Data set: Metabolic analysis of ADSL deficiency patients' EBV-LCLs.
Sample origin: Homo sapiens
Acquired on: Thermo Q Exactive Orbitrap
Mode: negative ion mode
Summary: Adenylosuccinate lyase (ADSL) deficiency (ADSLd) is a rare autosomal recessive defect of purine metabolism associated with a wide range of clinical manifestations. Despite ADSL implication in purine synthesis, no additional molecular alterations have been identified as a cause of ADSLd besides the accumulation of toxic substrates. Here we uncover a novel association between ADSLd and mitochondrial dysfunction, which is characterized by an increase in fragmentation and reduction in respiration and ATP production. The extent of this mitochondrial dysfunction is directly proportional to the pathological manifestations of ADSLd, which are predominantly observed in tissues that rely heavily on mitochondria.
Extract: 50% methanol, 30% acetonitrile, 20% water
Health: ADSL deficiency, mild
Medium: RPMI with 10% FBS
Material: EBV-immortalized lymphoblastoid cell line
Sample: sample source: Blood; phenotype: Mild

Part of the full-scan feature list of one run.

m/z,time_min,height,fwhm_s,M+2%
154.947,15.78,2.0e5,225,-
178.060,15.78,4.9e4,10,-
144.067,15.80,9.2e4,290,-
235.079,15.80,8.2e4,11,-
301.051,15.80,6.9e4,13,-
174.102,15.80,6.8e4,15,-
126.056,15.80,5.8e4,163,-
98.025,15.82,3.6e5,48,-
131.083,15.82,3.4e5,14,-
174.955,15.82,1.1e5,216,-
94.993,15.84,4.3e5,5,-
80.012,15.84,3.2e5,8,-
238.128,15.90,1.6e5,318,-
238.892,15.90,1.2e5,14,-
125.900,15.90,1.1e5,14,-
80.012,15.95,3.0e5,23,-
78.959,15.95,1.9e5,6,-
219.190,15.95,4.9e4,18,-
129.092,16.03,5.0e5,36,-
78.919,16.05,2.9e5,90,-
96.977,16.05,2.5e5,32,-
78.959,16.05,1.9e5,32,-
125.900,16.05,1.3e5,11,-
219.167,16.07,6.9e4,14,-
94.993,16.12,4.6e5,10,-
219.144,16.12,5.1e4,11,-
219.210,16.12,5.1e4,24,-
105.936,16.18,5.1e5,18,-
125.900,16.18,1.5e5,9,-
122.994,16.18,6.1e4,11,-
142.051,16.20,2.1e5,9,-
73.030,16.24,3.6e5,9,-
80.917,16.24,3.5e5,24,-
76.970,16.24,2.0e5,19,-
219.187,16.24,7.9e4,22,-
94.993,16.26,5.2e5,9,-
318.858,16.26,2.5e5,13,-
100.004,16.26,6.3e4,232,-
125.900,16.31,1.1e5,10,-
158.925,16.31,5.0e4,15,-
